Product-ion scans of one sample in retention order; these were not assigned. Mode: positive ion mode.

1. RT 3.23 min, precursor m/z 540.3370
mz 534.293 intensity 100, mz 534.798 intensity 66, mz 181.048 intensity 53, mz 531.814 intensity 49, mz 532.313 intensity 37,
mz 349.186 intensity 35, mz 523.299 intensity 25, mz 523.807 intensity 24, mz 343.102 intensity 23, mz 437.234 intensity 23,
mz 393.209 intensity 19, mz 199.059 intensity 18, mz 535.299 intensity 17, mz 532.819 intensity 16

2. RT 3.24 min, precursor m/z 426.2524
mz 417.238 intensity 100, mz 426.249 intensity 34, mz 417.740 intensity 31, mz 418.240 intensity 17, mz 415.264 intensity 16,
mz 414.760 intensity 15, mz 133.085 intensity 15, mz 177.110 intensity 14, mz 406.249 intensity 13, mz 276.152 intensity 9,
mz 232.129 intensity 9, mz 406.749 intensity 9, mz 210.115 intensity 8, mz 415.764 intensity 8

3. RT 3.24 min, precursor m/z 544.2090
mz 181.048 intensity 100, mz 133.086 intensity 28, mz 185.081 intensity 20, mz 343.101 intensity 19, mz 199.060 intensity 15,
mz 177.112 intensity 13, mz 325.088 intensity 12, mz 153.054 intensity 11, mz 182.050 intensity 10, mz 337.101 intensity 9,
mz 111.043 intensity 9, mz 239.150 intensity 9, mz 534.292 intensity 9, mz 344.104 intensity 8

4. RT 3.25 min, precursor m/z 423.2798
mz 417.239 intensity 100, mz 414.761 intensity 99, mz 417.740 intensity 47, mz 415.261 intensity 45, mz 406.247 intensity 38,
mz 423.275 intensity 29, mz 211.095 intensity 23, mz 149.058 intensity 21, mz 133.084 intensity 19, mz 177.110 intensity 16,
mz 406.751 intensity 12, mz 232.125 intensity 10, mz 298.166 intensity 10, mz 418.240 intensity 9

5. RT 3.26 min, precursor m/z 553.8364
mz 553.830 intensity 100, mz 545.316 intensity 36, mz 545.819 intensity 16, mz 546.321 intensity 12, mz 437.236 intensity 8,
mz 305.155 intensity 7, mz 133.085 intensity 7, mz 546.817 intensity 6, mz 111.045 intensity 6, mz 393.201 intensity 6,
mz 137.054 intensity 6, mz 547.317 intensity 6, mz 448.254 intensity 6, mz 550.154 intensity 6

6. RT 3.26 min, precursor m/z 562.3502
mz 553.830 intensity 100, mz 556.306 intensity 82, mz 562.343 intensity 82, mz 554.330 intensity 48, mz 556.810 intensity 37,
mz 545.316 intensity 31, mz 554.835 intensity 25, mz 545.811 intensity 23, mz 557.312 intensity 23, mz 393.208 intensity 18,
mz 351.178 intensity 18, mz 555.336 intensity 15, mz 437.237 intensity 13, mz 217.102 intensity 13

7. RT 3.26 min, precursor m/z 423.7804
mz 417.239 intensity 100, mz 414.759 intensity 61, mz 415.262 intensity 45, mz 417.739 intensity 45, mz 406.249 intensity 36,
mz 133.085 intensity 19, mz 149.058 intensity 19, mz 415.227 intensity 18, mz 210.113 intensity 16, mz 415.758 intensity 13,
mz 211.095 intensity 12, mz 254.142 intensity 11, mz 177.110 intensity 10, mz 416.264 intensity 10

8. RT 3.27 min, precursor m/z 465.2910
mz 459.249 intensity 100, mz 456.772 intensity 93, mz 465.284 intensity 64, mz 457.273 intensity 35, mz 448.257 intensity 34,
mz 459.751 intensity 29, mz 457.776 intensity 17, mz 133.085 intensity 13, mz 448.759 intensity 10, mz 460.251 intensity 9,
mz 274.137 intensity 8, mz 393.204 intensity 6, mz 296.150 intensity 6, mz 458.275 intensity 6

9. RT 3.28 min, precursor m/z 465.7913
mz 459.249 intensity 100, mz 456.771 intensity 69, mz 457.271 intensity 45, mz 459.753 intensity 33, mz 465.787 intensity 29,
mz 448.260 intensity 19, mz 133.085 intensity 15, mz 460.254 intensity 12, mz 435.219 intensity 8, mz 393.205 intensity 7,
mz 448.759 intensity 7, mz 185.079 intensity 7, mz 449.259 intensity 6, mz 457.774 intensity 6

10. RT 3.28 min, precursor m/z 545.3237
mz 545.318 intensity 100, mz 543.302 intensity 21, mz 133.084 intensity 17, mz 337.104 intensity 16, mz 283.174 intensity 14,
mz 470.771 intensity 14, mz 99.042 intensity 9, mz 501.297 intensity 9, mz 287.145 intensity 8, mz 181.050 intensity 8,
mz 415.258 intensity 8, mz 239.148 intensity 8, mz 542.812 intensity 8, mz 513.275 intensity 7

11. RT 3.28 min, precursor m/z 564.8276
mz 564.821 intensity 100, mz 556.303 intensity 40, mz 556.805 intensity 25, mz 545.314 intensity 24, mz 553.827 intensity 23,
mz 133.084 intensity 21, mz 393.213 intensity 19, mz 437.234 intensity 17, mz 562.345 intensity 14, mz 554.330 intensity 11,
mz 375.193 intensity 11, mz 111.042 intensity 10, mz 283.169 intensity 9, mz 545.818 intensity 9

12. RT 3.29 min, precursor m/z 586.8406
mz 586.834 intensity 100, mz 578.320 intensity 52, mz 584.856 intensity 30, mz 584.355 intensity 29, mz 576.344 intensity 27,
mz 575.841 intensity 26, mz 578.822 intensity 20, mz 579.323 intensity 11, mz 567.328 intensity 10, mz 576.845 intensity 10,
mz 133.085 intensity 6, mz 239.145 intensity 6, mz 567.829 intensity 5, mz 305.156 intensity 4

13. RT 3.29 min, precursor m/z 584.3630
mz 584.355 intensity 100, mz 578.322 intensity 76, mz 575.842 intensity 66, mz 576.344 intensity 58, mz 578.823 intensity 45,
mz 133.084 intensity 31, mz 576.846 intensity 17, mz 579.322 intensity 16, mz 437.233 intensity 13, mz 567.329 intensity 12,
mz 349.181 intensity 11, mz 305.156 intensity 11, mz 287.147 intensity 10, mz 217.105 intensity 10

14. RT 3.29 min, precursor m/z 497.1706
mz 151.038 intensity 100, mz 313.091 intensity 42, mz 185.080 intensity 30, mz 169.047 intensity 28, mz 295.081 intensity 25,
mz 297.149 intensity 14, mz 153.052 intensity 10, mz 186.085 intensity 7, mz 314.094 intensity 7, mz 152.040 intensity 6,
mz 185.115 intensity 6, mz 170.053 intensity 6, mz 109.027 intensity 5, mz 125.060 intensity 5

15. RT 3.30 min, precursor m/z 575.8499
mz 575.842 intensity 100, mz 567.332 intensity 41, mz 567.827 intensity 31, mz 568.331 intensity 12, mz 133.085 intensity 11,
mz 365.135 intensity 10, mz 177.111 intensity 8, mz 134.088 intensity 7, mz 217.103 intensity 6, mz 305.158 intensity 6,
mz 261.125 intensity 6, mz 437.233 intensity 6, mz 393.220 intensity 6, mz 155.068 intensity 5

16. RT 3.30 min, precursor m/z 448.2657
mz 439.252 intensity 100, mz 448.264 intensity 64, mz 439.752 intensity 54, mz 437.271 intensity 40, mz 436.775 intensity 38,
mz 133.086 intensity 26, mz 428.257 intensity 17, mz 440.251 intensity 14, mz 254.143 intensity 11, mz 446.286 intensity 11,
mz 428.761 intensity 10, mz 188.099 intensity 9, mz 445.790 intensity 9, mz 210.113 intensity 9

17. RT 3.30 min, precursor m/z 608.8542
mz 608.846 intensity 100, mz 600.331 intensity 35, mz 606.867 intensity 31, mz 597.853 intensity 31, mz 606.370 intensity 31,
mz 598.859 intensity 16, mz 133.083 intensity 16, mz 600.839 intensity 15, mz 598.356 intensity 14, mz 181.046 intensity 13,
mz 599.358 intensity 12, mz 393.213 intensity 11, mz 349.182 intensity 10, mz 481.252 intensity 9

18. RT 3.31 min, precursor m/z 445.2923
mz 436.775 intensity 100, mz 439.253 intensity 84, mz 437.273 intensity 54, mz 445.286 intensity 37, mz 437.772 intensity 24,
mz 428.259 intensity 23, mz 439.754 intensity 22, mz 133.084 intensity 17, mz 434.751 intensity 16, mz 177.111 intensity 14,
mz 221.135 intensity 13, mz 435.255 intensity 11, mz 443.272 intensity 9, mz 188.106 intensity 9

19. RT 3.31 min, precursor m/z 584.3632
mz 584.357 intensity 100, mz 578.321 intensity 86, mz 575.842 intensity 75, mz 578.824 intensity 35, mz 576.345 intensity 34,
mz 567.329 intensity 18, mz 133.086 intensity 17, mz 576.848 intensity 14, mz 261.128 intensity 11, mz 393.209 intensity 11,
mz 349.186 intensity 10, mz 579.326 intensity 9, mz 243.124 intensity 8, mz 568.336 intensity 8

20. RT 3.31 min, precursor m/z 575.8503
mz 567.330 intensity 100, mz 567.831 intensity 49, mz 133.084 intensity 30, mz 365.133 intensity 29, mz 217.104 intensity 24,
mz 568.330 intensity 24, mz 514.297 intensity 21, mz 349.183 intensity 19, mz 283.175 intensity 17, mz 393.207 intensity 17,
mz 261.129 intensity 16, mz 287.141 intensity 15, mz 568.829 intensity 15, mz 177.109 intensity 15

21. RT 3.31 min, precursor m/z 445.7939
mz 439.252 intensity 100, mz 436.773 intensity 61, mz 437.275 intensity 33, mz 133.086 intensity 27, mz 177.108 intensity 24,
mz 428.259 intensity 19, mz 439.753 intensity 13, mz 406.247 intensity 11, mz 426.255 intensity 11, mz 102.067 intensity 10,
mz 437.240 intensity 10, mz 434.760 intensity 10, mz 437.738 intensity 10, mz 437.773 intensity 10

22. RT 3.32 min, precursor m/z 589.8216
mz 586.836 intensity 100, mz 587.334 intensity 87, mz 133.085 intensity 49, mz 578.819 intensity 44, mz 578.323 intensity 42,
mz 587.834 intensity 38, mz 579.325 intensity 25, mz 437.232 intensity 24, mz 305.157 intensity 21, mz 283.173 intensity 19,
mz 470.267 intensity 18, mz 579.834 intensity 16, mz 111.042 intensity 16, mz 514.298 intensity 16

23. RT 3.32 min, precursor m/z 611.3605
mz 608.847 intensity 100, mz 609.348 intensity 87, mz 600.334 intensity 60, mz 609.849 intensity 38, mz 608.315 intensity 31,
mz 600.834 intensity 29, mz 133.084 intensity 23, mz 601.334 intensity 19, mz 393.210 intensity 13, mz 349.183 intensity 12,
mz 305.154 intensity 10, mz 217.102 intensity 10, mz 589.340 intensity 9, mz 437.231 intensity 8

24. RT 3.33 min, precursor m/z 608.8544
mz 608.847 intensity 100, mz 606.369 intensity 47, mz 600.334 intensity 46, mz 597.856 intensity 42, mz 606.870 intensity 39,
mz 600.836 intensity 22, mz 598.356 intensity 21, mz 133.085 intensity 12, mz 598.862 intensity 11, mz 589.339 intensity 11,
mz 601.335 intensity 8, mz 177.111 intensity 8, mz 437.233 intensity 7, mz 393.206 intensity 6

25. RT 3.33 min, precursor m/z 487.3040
mz 478.786 intensity 100, mz 487.299 intensity 81, mz 481.264 intensity 53, mz 479.285 intensity 39, mz 481.762 intensity 30,
mz 479.789 intensity 17, mz 470.273 intensity 16, mz 133.084 intensity 10, mz 337.701 intensity 10, mz 470.771 intensity 10,
mz 480.288 intensity 9, mz 482.263 intensity 9, mz 391.191 intensity 8, mz 99.044 intensity 7

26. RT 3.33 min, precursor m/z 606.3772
mz 606.371 intensity 100, mz 597.858 intensity 43, mz 600.334 intensity 38, mz 598.358 intensity 31, mz 600.836 intensity 26,
mz 133.085 intensity 18, mz 598.856 intensity 16, mz 601.339 intensity 11, mz 393.207 intensity 9, mz 589.343 intensity 8,
mz 349.185 intensity 8, mz 437.235 intensity 7, mz 305.155 intensity 7, mz 261.131 intensity 7

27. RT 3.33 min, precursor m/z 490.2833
mz 481.262 intensity 100, mz 490.277 intensity 49, mz 478.785 intensity 47, mz 481.763 intensity 38, mz 479.284 intensity 37,
mz 487.298 intensity 28, mz 487.800 intensity 23, mz 479.788 intensity 23, mz 133.084 intensity 22, mz 488.299 intensity 19,
mz 318.169 intensity 12, mz 470.774 intensity 12, mz 470.276 intensity 11, mz 482.770 intensity 10

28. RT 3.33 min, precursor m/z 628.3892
mz 628.386 intensity 100, mz 619.870 intensity 59, mz 622.344 intensity 31, mz 620.371 intensity 30, mz 622.844 intensity 21,
mz 393.212 intensity 20, mz 133.086 intensity 17, mz 181.046 intensity 17, mz 177.109 intensity 16, mz 609.305 intensity 13,
mz 620.874 intensity 13, mz 239.147 intensity 11, mz 137.061 intensity 10, mz 349.182 intensity 10

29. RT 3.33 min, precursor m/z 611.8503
mz 608.845 intensity 100, mz 609.346 intensity 73, mz 600.333 intensity 38, mz 609.851 intensity 34, mz 600.835 intensity 33,
mz 393.208 intensity 18, mz 608.315 intensity 14, mz 601.340 intensity 10, mz 437.238 intensity 9, mz 133.085 intensity 9,
mz 261.131 intensity 8, mz 349.184 intensity 8, mz 305.156 intensity 6, mz 217.106 intensity 6

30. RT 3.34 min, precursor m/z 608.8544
mz 606.368 intensity 100, mz 600.335 intensity 74, mz 606.872 intensity 68, mz 597.857 intensity 66, mz 598.357 intensity 61,
mz 600.836 intensity 42, mz 133.085 intensity 34, mz 349.181 intensity 26, mz 598.860 intensity 22, mz 437.234 intensity 21,
mz 601.336 intensity 19, mz 481.262 intensity 17, mz 393.209 intensity 15, mz 305.156 intensity 12

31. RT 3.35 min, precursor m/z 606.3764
mz 597.855 intensity 100, mz 606.369 intensity 98, mz 598.356 intensity 41, mz 600.833 intensity 35, mz 600.334 intensity 32,
mz 133.085 intensity 28, mz 598.857 intensity 21, mz 437.233 intensity 14, mz 481.261 intensity 11, mz 349.184 intensity 11,
mz 305.155 intensity 9, mz 589.841 intensity 9, mz 589.340 intensity 9, mz 599.353 intensity 9

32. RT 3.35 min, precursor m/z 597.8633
mz 597.856 intensity 100, mz 589.345 intensity 21, mz 133.085 intensity 10, mz 589.840 intensity 8, mz 481.265 intensity 7,
mz 375.204 intensity 6, mz 287.145 intensity 5, mz 596.317 intensity 5, mz 177.110 intensity 5, mz 590.343 intensity 5,
mz 349.182 intensity 4, mz 586.823 intensity 4, mz 89.060 intensity 3, mz 239.152 intensity 3

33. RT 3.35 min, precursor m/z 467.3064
mz 458.786 intensity 100, mz 461.263 intensity 67, mz 459.288 intensity 35, mz 461.764 intensity 28, mz 133.086 intensity 20,
mz 450.273 intensity 20, mz 450.774 intensity 20, mz 459.786 intensity 19, mz 177.109 intensity 15, mz 465.280 intensity 14,
mz 276.153 intensity 13, mz 451.267 intensity 12, mz 137.059 intensity 11, mz 188.102 intensity 11

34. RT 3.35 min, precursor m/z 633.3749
mz 630.859 intensity 100, mz 631.361 intensity 51, mz 622.348 intensity 35, mz 622.849 intensity 23, mz 630.330 intensity 22,
mz 631.859 intensity 21, mz 133.085 intensity 17, mz 623.347 intensity 11, mz 305.154 intensity 9, mz 177.111 intensity 7,
mz 349.182 intensity 7, mz 481.262 intensity 7, mz 331.171 intensity 6, mz 433.203 intensity 6

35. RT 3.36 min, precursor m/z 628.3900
mz 628.383 intensity 100, mz 619.868 intensity 48, mz 622.346 intensity 37, mz 620.372 intensity 32, mz 622.849 intensity 27,
mz 133.084 intensity 18, mz 481.261 intensity 13, mz 623.349 intensity 12, mz 393.205 intensity 12, mz 437.237 intensity 10,
mz 177.111 intensity 9, mz 620.873 intensity 7, mz 349.183 intensity 6, mz 611.358 intensity 6

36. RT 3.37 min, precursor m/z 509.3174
mz 509.311 intensity 100, mz 500.797 intensity 59, mz 503.275 intensity 46, mz 501.299 intensity 43, mz 503.774 intensity 22,
mz 501.799 intensity 16, mz 504.276 intensity 11, mz 492.283 intensity 10, mz 133.083 intensity 9, mz 481.266 intensity 8,
mz 437.246 intensity 7, mz 349.182 intensity 7, mz 507.279 intensity 6, mz 502.298 intensity 6

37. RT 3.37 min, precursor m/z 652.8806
mz 652.871 intensity 100, mz 650.393 intensity 52, mz 650.900 intensity 37, mz 642.387 intensity 27, mz 133.085 intensity 20,
mz 641.882 intensity 19, mz 644.358 intensity 14, mz 644.857 intensity 13, mz 349.189 intensity 9, mz 459.268 intensity 7,
mz 155.068 intensity 7, mz 525.276 intensity 7, mz 283.169 intensity 6, mz 437.232 intensity 6

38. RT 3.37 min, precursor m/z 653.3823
mz 650.394 intensity 100, mz 650.899 intensity 66, mz 651.393 intensity 57, mz 642.379 intensity 51, mz 641.881 intensity 49,
mz 133.084 intensity 47, mz 437.236 intensity 36, mz 393.206 intensity 35, mz 644.855 intensity 28, mz 644.356 intensity 27,
mz 371.231 intensity 23, mz 481.261 intensity 21, mz 221.141 intensity 18, mz 375.194 intensity 17

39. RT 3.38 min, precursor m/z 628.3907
mz 628.382 intensity 100, mz 619.868 intensity 41, mz 622.346 intensity 30, mz 133.086 intensity 25, mz 620.370 intensity 23,
mz 622.849 intensity 21, mz 437.234 intensity 14, mz 525.286 intensity 12, mz 481.259 intensity 10, mz 620.869 intensity 9,
mz 623.347 intensity 9, mz 305.154 intensity 8, mz 611.357 intensity 8, mz 393.208 intensity 8

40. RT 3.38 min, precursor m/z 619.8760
mz 619.871 intensity 100, mz 611.853 intensity 18, mz 611.352 intensity 16, mz 133.085 intensity 11, mz 177.109 intensity 8,
mz 305.151 intensity 5, mz 239.147 intensity 5, mz 393.207 intensity 5, mz 612.873 intensity 5, mz 481.257 intensity 5,
mz 111.045 intensity 4, mz 612.358 intensity 4, mz 195.122 intensity 4, mz 243.123 intensity 4

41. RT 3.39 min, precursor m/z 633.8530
mz 630.858 intensity 100, mz 631.357 intensity 80, mz 631.860 intensity 80, mz 133.085 intensity 68, mz 622.346 intensity 54,
mz 630.326 intensity 34, mz 177.111 intensity 30, mz 623.349 intensity 28, mz 622.849 intensity 26, mz 481.264 intensity 24,
mz 611.352 intensity 23, mz 305.158 intensity 23, mz 155.069 intensity 20, mz 375.197 intensity 20

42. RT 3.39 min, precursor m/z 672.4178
mz 672.411 intensity 100, mz 663.892 intensity 39, mz 664.393 intensity 30, mz 666.373 intensity 23, mz 666.869 intensity 16,
mz 133.086 intensity 14, mz 437.235 intensity 14, mz 481.261 intensity 14, mz 349.178 intensity 13, mz 664.900 intensity 11,
mz 217.105 intensity 10, mz 525.290 intensity 9, mz 655.881 intensity 9, mz 221.138 intensity 8

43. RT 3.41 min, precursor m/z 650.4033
mz 650.396 intensity 100, mz 641.884 intensity 37, mz 644.356 intensity 31, mz 642.385 intensity 26, mz 133.085 intensity 18,
mz 349.182 intensity 13, mz 644.862 intensity 11, mz 642.884 intensity 10, mz 437.235 intensity 10, mz 645.367 intensity 9,
mz 177.111 intensity 8, mz 481.262 intensity 8, mz 261.129 intensity 7, mz 283.177 intensity 6

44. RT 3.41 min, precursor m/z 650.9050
mz 650.896 intensity 100, mz 641.882 intensity 50, mz 642.382 intensity 37, mz 644.865 intensity 29, mz 644.358 intensity 29,
mz 133.085 intensity 28, mz 437.232 intensity 17, mz 349.182 intensity 14, mz 642.882 intensity 13, mz 645.356 intensity 12,
mz 481.263 intensity 12, mz 305.158 intensity 11, mz 261.130 intensity 11, mz 393.206 intensity 10

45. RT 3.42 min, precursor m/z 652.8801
mz 652.871 intensity 100, mz 650.395 intensity 56, mz 650.896 intensity 42, mz 133.085 intensity 26, mz 644.361 intensity 24,
mz 641.880 intensity 23, mz 642.380 intensity 22, mz 644.864 intensity 14, mz 177.110 intensity 12, mz 261.130 intensity 10,
mz 437.233 intensity 10, mz 393.208 intensity 10, mz 642.886 intensity 10, mz 349.180 intensity 9

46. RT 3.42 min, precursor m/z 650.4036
mz 650.396 intensity 100, mz 641.883 intensity 55, mz 642.385 intensity 31, mz 644.361 intensity 31, mz 644.864 intensity 22,
mz 133.084 intensity 19, mz 481.261 intensity 18, mz 437.235 intensity 17, mz 177.110 intensity 14, mz 642.885 intensity 13,
mz 393.207 intensity 12, mz 305.156 intensity 12, mz 525.286 intensity 9, mz 643.382 intensity 8

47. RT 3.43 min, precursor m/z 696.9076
mz 696.898 intensity 100, mz 694.423 intensity 60, mz 694.922 intensity 48, mz 133.084 intensity 15, mz 686.410 intensity 13,
mz 437.235 intensity 13, mz 685.905 intensity 12, mz 688.380 intensity 11, mz 239.147 intensity 11, mz 525.286 intensity 11,
mz 686.910 intensity 10, mz 481.258 intensity 8, mz 393.204 intensity 8, mz 419.229 intensity 7

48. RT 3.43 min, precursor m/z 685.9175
mz 685.908 intensity 100, mz 133.084 intensity 25, mz 682.858 intensity 22, mz 683.378 intensity 22, mz 683.869 intensity 13,
mz 684.396 intensity 12, mz 682.345 intensity 11, mz 684.361 intensity 11, mz 437.234 intensity 11, mz 177.111 intensity 8,
mz 652.344 intensity 8, mz 677.889 intensity 8, mz 325.086 intensity 7, mz 481.271 intensity 7

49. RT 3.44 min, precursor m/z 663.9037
mz 663.895 intensity 100, mz 133.085 intensity 17, mz 655.884 intensity 8, mz 655.381 intensity 7, mz 177.109 intensity 6,
mz 437.236 intensity 5, mz 393.211 intensity 5, mz 305.159 intensity 5, mz 261.128 intensity 4, mz 525.292 intensity 4,
mz 331.175 intensity 3, mz 419.230 intensity 3, mz 349.185 intensity 3, mz 239.150 intensity 3

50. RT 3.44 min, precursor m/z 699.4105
mz 696.900 intensity 100, mz 697.401 intensity 90, mz 688.388 intensity 43, mz 133.085 intensity 38, mz 697.898 intensity 35,
mz 696.369 intensity 24, mz 688.891 intensity 17, mz 393.210 intensity 13, mz 349.182 intensity 11, mz 371.221 intensity 10,
mz 283.175 intensity 10, mz 438.243 intensity 9, mz 525.283 intensity 9, mz 111.043 intensity 9

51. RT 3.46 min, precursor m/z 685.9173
mz 685.910 intensity 100, mz 133.085 intensity 10, mz 677.394 intensity 9, mz 677.897 intensity 5, mz 177.111 intensity 4,
mz 349.182 intensity 4, mz 135.072 intensity 4, mz 481.262 intensity 4, mz 569.310 intensity 4, mz 243.122 intensity 3,
mz 239.145 intensity 3, mz 287.149 intensity 3, mz 393.209 intensity 3, mz 678.399 intensity 3

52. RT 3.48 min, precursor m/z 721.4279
mz 719.414 intensity 100, mz 718.911 intensity 91, mz 719.914 intensity 35, mz 133.085 intensity 16, mz 718.386 intensity 16,
mz 710.400 intensity 16, mz 710.904 intensity 12, mz 177.111 intensity 8, mz 437.237 intensity 8, mz 393.212 intensity 6,
mz 717.443 intensity 6, mz 261.131 intensity 6, mz 481.262 intensity 6, mz 525.290 intensity 5

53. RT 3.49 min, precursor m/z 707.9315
mz 707.924 intensity 100, mz 133.083 intensity 21, mz 699.408 intensity 6, mz 177.112 intensity 5, mz 525.288 intensity 4,
mz 131.070 intensity 4, mz 134.089 intensity 3, mz 699.911 intensity 3, mz 437.238 intensity 3, mz 243.121 intensity 3,
mz 393.209 intensity 3, mz 95.047 intensity 3, mz 375.195 intensity 3, mz 371.223 intensity 3

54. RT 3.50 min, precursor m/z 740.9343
mz 740.925 intensity 100, mz 738.447 intensity 59, mz 738.951 intensity 41, mz 133.083 intensity 21, mz 481.262 intensity 15,
mz 525.292 intensity 10, mz 729.933 intensity 10, mz 327.200 intensity 10, mz 349.182 intensity 9, mz 437.236 intensity 8,
mz 732.410 intensity 8, mz 730.444 intensity 7, mz 393.211 intensity 7, mz 177.111 intensity 7

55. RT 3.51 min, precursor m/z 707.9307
mz 707.920 intensity 100, mz 133.085 intensity 18, mz 525.285 intensity 8, mz 699.908 intensity 8, mz 349.181 intensity 8,
mz 699.406 intensity 8, mz 437.235 intensity 6, mz 177.110 intensity 6, mz 365.135 intensity 6, mz 700.404 intensity 5,
mz 481.264 intensity 5, mz 705.873 intensity 5, mz 419.227 intensity 5, mz 327.208 intensity 5

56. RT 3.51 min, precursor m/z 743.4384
mz 740.925 intensity 100, mz 741.426 intensity 55, mz 741.927 intensity 25, mz 740.395 intensity 12, mz 133.085 intensity 10,
mz 732.915 intensity 9, mz 732.410 intensity 9, mz 481.259 intensity 7, mz 739.456 intensity 6, mz 437.234 intensity 5,
mz 305.154 intensity 5, mz 739.956 intensity 4, mz 733.417 intensity 4, mz 349.179 intensity 4

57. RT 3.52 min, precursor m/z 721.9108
mz 721.916 intensity 100, mz 718.911 intensity 50, mz 719.414 intensity 34, mz 133.084 intensity 13, mz 719.914 intensity 12,
mz 177.110 intensity 10, mz 710.902 intensity 8, mz 525.285 intensity 6, mz 437.234 intensity 5, mz 718.383 intensity 4,
mz 221.135 intensity 4, mz 481.264 intensity 4, mz 569.315 intensity 4, mz 349.182 intensity 4

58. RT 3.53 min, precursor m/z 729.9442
mz 133.085 intensity 100, mz 721.420 intensity 45, mz 177.112 intensity 42, mz 393.212 intensity 33, mz 721.926 intensity 31,
mz 481.263 intensity 30, mz 349.185 intensity 27, mz 283.175 intensity 23, mz 137.058 intensity 21, mz 525.288 intensity 21,
mz 613.341 intensity 21, mz 199.095 intensity 20, mz 305.157 intensity 20, mz 239.148 intensity 18

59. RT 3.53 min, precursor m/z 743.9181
mz 740.925 intensity 100, mz 741.428 intensity 88, mz 741.927 intensity 41, mz 133.085 intensity 15, mz 732.410 intensity 14,
mz 481.262 intensity 8, mz 740.395 intensity 8, mz 437.233 intensity 8, mz 349.181 intensity 8, mz 393.209 intensity 7,
mz 732.919 intensity 7, mz 305.155 intensity 6, mz 525.284 intensity 6, mz 569.312 intensity 6

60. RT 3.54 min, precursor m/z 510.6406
mz 133.085 intensity 100, mz 508.957 intensity 85, mz 503.285 intensity 66, mz 415.251 intensity 63, mz 239.148 intensity 62,
mz 371.231 intensity 50, mz 327.199 intensity 46, mz 459.272 intensity 43, mz 177.111 intensity 42, mz 221.137 intensity 40,
mz 507.312 intensity 40, mz 496.295 intensity 40, mz 283.174 intensity 33, mz 99.044 intensity 31

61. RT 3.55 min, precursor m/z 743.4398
mz 740.924 intensity 100, mz 741.429 intensity 57, mz 741.927 intensity 37, mz 133.085 intensity 26, mz 740.391 intensity 13,
mz 437.238 intensity 9, mz 569.310 intensity 9, mz 525.286 intensity 9, mz 419.228 intensity 8, mz 732.415 intensity 8,
mz 733.407 intensity 7, mz 177.111 intensity 7, mz 613.337 intensity 7, mz 481.262 intensity 7

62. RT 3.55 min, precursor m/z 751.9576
mz 751.946 intensity 100, mz 133.086 intensity 23, mz 177.111 intensity 7, mz 481.260 intensity 6, mz 437.236 intensity 6,
mz 748.915 intensity 5, mz 525.287 intensity 4, mz 419.225 intensity 4, mz 749.409 intensity 4, mz 175.093 intensity 4,
mz 743.436 intensity 4, mz 111.042 intensity 4, mz 463.254 intensity 4, mz 305.155 intensity 3

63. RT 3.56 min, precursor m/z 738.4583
mz 738.450 intensity 100, mz 133.084 intensity 61, mz 729.934 intensity 26, mz 569.313 intensity 20, mz 177.109 intensity 16,
mz 175.100 intensity 14, mz 437.237 intensity 13, mz 525.281 intensity 12, mz 283.172 intensity 11, mz 179.100 intensity 11,
mz 393.207 intensity 11, mz 732.928 intensity 11, mz 181.044 intensity 10, mz 243.119 intensity 10

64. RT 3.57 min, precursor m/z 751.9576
mz 751.947 intensity 100, mz 133.084 intensity 10, mz 177.107 intensity 10, mz 569.318 intensity 7, mz 481.259 intensity 6,
mz 119.084 intensity 5, mz 305.153 intensity 5, mz 217.101 intensity 5, mz 327.199 intensity 5, mz 239.147 intensity 4,
mz 743.437 intensity 4, mz 175.093 intensity 4, mz 437.229 intensity 4, mz 287.148 intensity 4

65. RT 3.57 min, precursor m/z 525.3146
mz 523.632 intensity 100, mz 517.960 intensity 61, mz 133.084 intensity 45, mz 518.292 intensity 41, mz 521.984 intensity 36,
mz 522.318 intensity 36, mz 239.145 intensity 31, mz 327.199 intensity 31, mz 516.311 intensity 25, mz 510.972 intensity 22,
mz 177.110 intensity 20, mz 523.286 intensity 19, mz 437.231 intensity 18, mz 349.184 intensity 16

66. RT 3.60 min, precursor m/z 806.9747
mz 806.963 intensity 100, mz 804.489 intensity 81, mz 804.990 intensity 58, mz 133.085 intensity 22, mz 177.110 intensity 10,
mz 795.971 intensity 9, mz 796.479 intensity 7, mz 481.260 intensity 7, mz 175.097 intensity 7, mz 798.952 intensity 6,
mz 243.120 intensity 6, mz 798.449 intensity 6, mz 437.233 intensity 6, mz 239.140 intensity 5

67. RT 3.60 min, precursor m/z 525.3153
mz 133.085 intensity 100, mz 177.110 intensity 73, mz 239.146 intensity 54, mz 195.124 intensity 48, mz 415.252 intensity 43,
mz 523.635 intensity 43, mz 371.228 intensity 39, mz 521.991 intensity 37, mz 283.174 intensity 35, mz 221.136 intensity 32,
mz 523.286 intensity 32, mz 522.315 intensity 30, mz 503.309 intensity 30, mz 459.278 intensity 27

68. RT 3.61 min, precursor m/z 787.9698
mz 787.958 intensity 100, mz 785.453 intensity 41, mz 784.952 intensity 35, mz 785.956 intensity 29, mz 133.084 intensity 21,
mz 786.449 intensity 8, mz 239.140 intensity 7, mz 776.450 intensity 7, mz 419.235 intensity 6, mz 613.342 intensity 6,
mz 776.946 intensity 6, mz 460.288 intensity 6, mz 129.104 intensity 6, mz 125.061 intensity 5

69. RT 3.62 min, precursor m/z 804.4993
mz 133.085 intensity 100, mz 177.109 intensity 43, mz 525.284 intensity 42, mz 795.978 intensity 32, mz 437.233 intensity 30,
mz 131.072 intensity 28, mz 419.220 intensity 27, mz 481.263 intensity 25, mz 243.123 intensity 24, mz 93.068 intensity 23,
mz 796.459 intensity 23, mz 657.367 intensity 21, mz 569.318 intensity 21, mz 613.339 intensity 21

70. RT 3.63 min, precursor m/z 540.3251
mz 540.319 intensity 100, mz 133.085 intensity 71, mz 538.307 intensity 37, mz 538.645 intensity 31, mz 177.112 intensity 27,
mz 283.174 intensity 25, mz 327.198 intensity 23, mz 532.633 intensity 22, mz 536.660 intensity 22, mz 536.995 intensity 22,
mz 111.043 intensity 19, mz 481.263 intensity 17, mz 415.256 intensity 17, mz 137.059 intensity 16

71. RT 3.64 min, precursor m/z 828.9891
mz 827.004 intensity 100, mz 826.500 intensity 91, mz 133.085 intensity 59, mz 525.290 intensity 18, mz 349.186 intensity 15,
mz 243.119 intensity 15, mz 569.312 intensity 14, mz 177.108 intensity 13, mz 305.157 intensity 13, mz 818.001 intensity 12,
mz 199.099 intensity 12, mz 481.261 intensity 11, mz 327.202 intensity 10, mz 482.266 intensity 9

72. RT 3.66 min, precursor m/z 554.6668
mz 554.659 intensity 100, mz 133.085 intensity 40, mz 177.111 intensity 28, mz 221.135 intensity 23, mz 552.987 intensity 22,
mz 551.675 intensity 19, mz 551.331 intensity 19, mz 371.228 intensity 17, mz 459.278 intensity 16, mz 239.147 intensity 14,
mz 327.200 intensity 14, mz 195.122 intensity 12, mz 415.253 intensity 11, mz 545.992 intensity 11

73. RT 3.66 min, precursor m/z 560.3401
mz 133.085 intensity 100, mz 554.989 intensity 60, mz 525.287 intensity 47, mz 552.979 intensity 46, mz 554.653 intensity 35,
mz 558.654 intensity 35, mz 553.658 intensity 34, mz 557.342 intensity 32, mz 555.332 intensity 26, mz 349.186 intensity 24,
mz 437.234 intensity 24, mz 337.098 intensity 24, mz 481.259 intensity 23, mz 547.331 intensity 22

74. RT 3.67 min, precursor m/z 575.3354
mz 569.312 intensity 100, mz 573.673 intensity 83, mz 575.337 intensity 78, mz 567.662 intensity 73, mz 573.340 intensity 62,
mz 568.330 intensity 46, mz 481.255 intensity 39, mz 569.984 intensity 39, mz 567.993 intensity 37, mz 133.085 intensity 34,
mz 561.986 intensity 33, mz 393.206 intensity 31, mz 525.292 intensity 27, mz 572.989 intensity 25

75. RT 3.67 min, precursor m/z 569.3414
mz 569.333 intensity 100, mz 133.085 intensity 49, mz 567.661 intensity 44, mz 566.348 intensity 28, mz 566.009 intensity 27,
mz 566.677 intensity 26, mz 177.111 intensity 25, mz 562.323 intensity 18, mz 525.299 intensity 18, mz 567.307 intensity 16,
mz 371.224 intensity 16, mz 393.211 intensity 15, mz 283.174 intensity 14, mz 239.148 intensity 13

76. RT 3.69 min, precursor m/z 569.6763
mz 569.669 intensity 100, mz 133.084 intensity 30, mz 177.112 intensity 22, mz 567.994 intensity 19, mz 459.276 intensity 18,
mz 503.309 intensity 17, mz 371.227 intensity 16, mz 327.200 intensity 16, mz 221.136 intensity 16, mz 134.088 intensity 15,
mz 567.656 intensity 14, mz 239.147 intensity 12, mz 287.147 intensity 11, mz 195.116 intensity 11

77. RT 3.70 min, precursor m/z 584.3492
mz 584.344 intensity 100, mz 582.673 intensity 56, mz 582.336 intensity 56, mz 580.681 intensity 50, mz 133.085 intensity 39,
mz 177.111 intensity 33, mz 481.264 intensity 30, mz 581.364 intensity 24, mz 581.024 intensity 23, mz 569.316 intensity 22,
mz 576.990 intensity 20, mz 576.671 intensity 18, mz 343.201 intensity 18, mz 393.203 intensity 18

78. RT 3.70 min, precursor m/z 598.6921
mz 597.008 intensity 100, mz 595.365 intensity 49, mz 133.085 intensity 45, mz 595.690 intensity 45, mz 596.036 intensity 42,
mz 591.346 intensity 41, mz 177.111 intensity 28, mz 596.360 intensity 27, mz 596.659 intensity 26, mz 591.680 intensity 26,
mz 590.350 intensity 20, mz 525.285 intensity 19, mz 113.061 intensity 19, mz 228.058 intensity 18

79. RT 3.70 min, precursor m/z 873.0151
mz 870.529 intensity 100, mz 871.028 intensity 70, mz 177.109 intensity 69, mz 873.007 intensity 39, mz 437.233 intensity 38,
mz 235.144 intensity 33, mz 133.086 intensity 32, mz 588.363 intensity 27, mz 657.365 intensity 27, mz 291.156 intensity 25,
mz 816.531 intensity 25, mz 445.287 intensity 23, mz 338.199 intensity 22, mz 375.193 intensity 22

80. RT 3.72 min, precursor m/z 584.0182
mz 584.011 intensity 100, mz 133.086 intensity 51, mz 581.369 intensity 34, mz 371.226 intensity 27, mz 411.201 intensity 26,
mz 221.135 intensity 25, mz 459.277 intensity 25, mz 178.114 intensity 24, mz 177.111 intensity 22, mz 137.059 intensity 21,
mz 582.343 intensity 19, mz 575.664 intensity 19, mz 581.020 intensity 18, mz 415.250 intensity 17

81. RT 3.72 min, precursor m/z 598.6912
mz 598.687 intensity 100, mz 133.086 intensity 91, mz 595.355 intensity 73, mz 597.020 intensity 57, mz 595.695 intensity 51,
mz 596.338 intensity 45, mz 591.669 intensity 44, mz 221.139 intensity 30, mz 590.024 intensity 29, mz 590.353 intensity 27,
mz 596.680 intensity 27, mz 569.342 intensity 25, mz 596.023 intensity 25, mz 595.850 intensity 23

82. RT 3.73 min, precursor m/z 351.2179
mz 349.198 intensity 100, mz 349.153 intensity 37, mz 167.114 intensity 29, mz 123.044 intensity 27, mz 259.044 intensity 26,
mz 345.056 intensity 26, mz 117.066 intensity 25, mz 273.105 intensity 24, mz 205.120 intensity 23, mz 263.066 intensity 23,
mz 133.085 intensity 21, mz 165.102 intensity 21, mz 169.088 intensity 21, mz 187.108 intensity 21

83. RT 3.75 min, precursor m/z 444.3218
mz 444.316 intensity 100, mz 427.275 intensity 17, mz 133.089 intensity 16, mz 311.231 intensity 11, mz 429.219 intensity 11,
mz 102.070 intensity 10, mz 178.117 intensity 10, mz 208.130 intensity 10, mz 257.150 intensity 10, mz 308.135 intensity 10,
mz 313.941 intensity 10, mz 141.108 intensity 10, mz 191.115 intensity 10, mz 229.176 intensity 10

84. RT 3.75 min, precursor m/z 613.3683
mz 133.085 intensity 100, mz 547.332 intensity 57, mz 221.135 intensity 55, mz 611.031 intensity 48, mz 611.339 intensity 47,
mz 610.039 intensity 46, mz 177.108 intensity 45, mz 502.962 intensity 44, mz 459.279 intensity 43, mz 610.713 intensity 43,
mz 137.059 intensity 42, mz 610.217 intensity 40, mz 610.359 intensity 40, mz 349.215 intensity 37

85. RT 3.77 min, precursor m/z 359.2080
mz 163.073 intensity 100, mz 105.032 intensity 61, mz 164.077 intensity 39, mz 357.189 intensity 27, mz 193.076 intensity 24,
mz 323.182 intensity 24, mz 257.189 intensity 23, mz 266.142 intensity 22, mz 101.058 intensity 20, mz 127.110 intensity 20,
mz 140.059 intensity 20, mz 123.074 intensity 19, mz 183.135 intensity 19, mz 199.131 intensity 19

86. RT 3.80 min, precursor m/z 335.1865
mz 333.163 intensity 100, mz 120.079 intensity 83, mz 169.083 intensity 80, mz 111.076 intensity 78, mz 291.169 intensity 78,
mz 166.083 intensity 73, mz 103.053 intensity 59, mz 149.131 intensity 59, mz 234.102 intensity 59, mz 150.059 intensity 56,
mz 179.031 intensity 56, mz 197.994 intensity 56, mz 229.119 intensity 56, mz 274.172 intensity 56

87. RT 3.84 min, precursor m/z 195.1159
mz 195.114 intensity 100, mz 105.033 intensity 13, mz 125.034 intensity 7, mz 135.115 intensity 7, mz 153.063 intensity 5,
mz 149.094 intensity 4, mz 153.127 intensity 4, mz 106.036 intensity 4, mz 175.146 intensity 4, mz 123.045 intensity 4,
mz 151.037 intensity 3, mz 95.089 intensity 3, mz 193.150 intensity 3, mz 121.038 intensity 3

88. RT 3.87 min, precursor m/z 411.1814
mz 217.083 intensity 100, mz 218.087 intensity 15, mz 223.079 intensity 10, mz 219.088 intensity 6, mz 373.217 intensity 5,
mz 409.133 intensity 5, mz 149.092 intensity 5, mz 195.104 intensity 4, mz 409.218 intensity 4, mz 409.259 intensity 4,
mz 123.026 intensity 4, mz 209.152 intensity 3, mz 409.164 intensity 3, mz 191.133 intensity 3

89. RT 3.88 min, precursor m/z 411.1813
mz 217.083 intensity 100, mz 409.256 intensity 23, mz 409.215 intensity 20, mz 218.087 intensity 18, mz 225.107 intensity 11,
mz 374.223 intensity 10, mz 164.028 intensity 8, mz 354.111 intensity 7, mz 95.086 intensity 7, mz 149.097 intensity 7,
mz 330.149 intensity 6, mz 123.043 intensity 6, mz 124.046 intensity 6, mz 197.108 intensity 6

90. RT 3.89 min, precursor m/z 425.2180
mz 425.214 intensity 100, mz 423.197 intensity 27, mz 133.086 intensity 19, mz 423.238 intensity 15, mz 177.108 intensity 14,
mz 349.194 intensity 13, mz 135.081 intensity 12, mz 275.120 intensity 11, mz 309.186 intensity 11, mz 418.183 intensity 11,
mz 241.139 intensity 9, mz 209.167 intensity 8, mz 210.108 intensity 8, mz 296.695 intensity 8

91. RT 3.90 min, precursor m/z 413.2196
mz 411.189 intensity 100, mz 194.116 intensity 97, mz 245.136 intensity 94, mz 223.142 intensity 81, mz 251.173 intensity 81,
mz 261.148 intensity 81, mz 178.077 intensity 75, mz 314.301 intensity 75, mz 368.230 intensity 75, mz 273.072 intensity 72,
mz 321.165 intensity 72, mz 411.228 intensity 72, mz 217.078 intensity 69, mz 218.086 intensity 69

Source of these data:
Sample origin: Homo sapiens
MS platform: maXis
Preparation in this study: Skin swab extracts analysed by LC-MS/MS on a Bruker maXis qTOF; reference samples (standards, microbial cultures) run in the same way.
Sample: material: skin swab
Project: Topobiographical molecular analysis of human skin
